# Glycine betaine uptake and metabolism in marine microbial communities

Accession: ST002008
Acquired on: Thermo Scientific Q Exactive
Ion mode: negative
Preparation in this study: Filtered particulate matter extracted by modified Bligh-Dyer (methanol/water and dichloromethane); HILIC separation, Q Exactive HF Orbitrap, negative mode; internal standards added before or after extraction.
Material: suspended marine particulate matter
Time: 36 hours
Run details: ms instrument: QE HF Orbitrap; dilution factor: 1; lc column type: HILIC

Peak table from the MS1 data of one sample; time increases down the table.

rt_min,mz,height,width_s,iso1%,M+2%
15.80,173.046,9.9e4,6,-,-
15.81,60.967,3.2e5,5,-,-
15.81,111.019,1.2e5,24,-,-
15.84,85.028,1.1e5,7,-,-
15.86,253.903,1.5e5,24,-,-
15.86,249.970,1.4e5,10,-,-
15.86,112.998,1.2e5,9,-,-
15.89,61.003,2.7e5,13,-,-
15.92,165.019,4.3e5,14,-,-
15.92,222.915,2.3e5,50,-,-
15.92,227.975,2.1e5,22,-,-
15.92,116.933,1.1e5,6,-,-
15.94,107.024,2.9e5,9,-,-
15.94,82.040,2.9e5,10,-,-
15.94,124.051,2.6e5,11,-,-
15.94,257.921,1.7e5,11,-,-
15.94,198.956,1.2e5,22,-,-
15.95,82.029,3.8e5,8,-,-
15.97,181.958,1.0e5,8,-,-
15.99,95.024,2.6e5,10,-,-
15.99,111.055,2.4e5,9,-,-
15.99,114.935,1.5e5,16,-,-
16.00,60.979,2.3e5,11,-,-
16.00,115.039,1.7e5,30,-,-
16.00,65.997,1.7e5,8,-,-
16.03,61.027,3.5e5,23,-,-
16.03,88.003,1.1e5,8,-,-
16.05,120.056,6.1e5,4,-,-
16.05,130.040,5.8e5,5,-,-
16.05,157.051,5.3e5,6,-,-
16.05,105.045,5.1e5,5,-,-
16.05,171.067,5.1e5,4,-,-
16.05,148.051,5.0e5,14,-,-
16.05,163.062,4.9e5,13,-,-
16.05,122.035,4.8e5,13,-,-
16.05,175.062,4.1e5,9,-,-
16.05,159.067,3.9e5,7,-,-
16.05,162.066,3.4e5,10,-,-
16.05,90.009,3.0e5,5,-,-
16.05,147.067,2.9e5,18,-,-
